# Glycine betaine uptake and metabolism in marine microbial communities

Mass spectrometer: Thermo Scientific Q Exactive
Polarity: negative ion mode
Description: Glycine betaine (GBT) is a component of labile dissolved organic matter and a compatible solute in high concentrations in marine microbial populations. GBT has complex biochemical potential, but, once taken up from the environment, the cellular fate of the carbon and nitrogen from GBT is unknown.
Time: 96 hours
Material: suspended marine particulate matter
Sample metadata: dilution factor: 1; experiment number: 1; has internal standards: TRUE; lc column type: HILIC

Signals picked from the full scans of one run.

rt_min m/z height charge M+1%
8.92 212.948 2.2e5 - -
8.94 96.921 2.8e5 - -
8.94 94.994 5.7e4 - -
8.96 284.268 1.0e5 - -
8.96 74.023 9.6e4 - -
8.96 125.035 9.5e4 - -
8.97 201.113 1.7e5 - -
8.97 92.049 9.7e4 - -
9.00 96.008 9.3e4 - -
9.00 138.859 6.0e4 - -
9.02 148.863 1.4e5 - -
9.04 80.916 4.3e5 - -
9.04 78.918 4.2e5 - -
9.04 66.009 3.4e5 - -
9.04 61.027 1.9e5 - -
9.05 61.001 7.5e5 - -
9.05 227.957 1.1e5 - -
9.05 311.169 6.1e4 - -
9.08 152.001 2.6e5 - -
9.08 227.954 1.2e5 - -
9.08 214.080 8.3e4 - -
9.08 137.940 5.6e4 - -
9.10 156.997 3.3e5 - -
9.10 156.004 2.3e5 - -
9.10 210.059 1.1e5 - -
9.10 170.833 6.3e4 - -
9.11 60.870 4.1e5 - -
9.11 61.027 1.6e5 - -
9.11 100.039 6.9e4 - -
9.13 87.019 8.8e4 - -
9.13 100.003 6.4e4 - -
9.14 131.035 3.7e5 - -
9.14 130.040 3.4e5 - -
9.14 118.040 2.6e5 - -
9.14 147.067 2.1e5 - -
9.14 177.077 1.4e5 - -
9.14 116.024 1.3e5 - -
9.14 202.073 1.2e5 - -
9.14 184.062 9.1e4 - -
9.14 149.045 8.6e4 - -
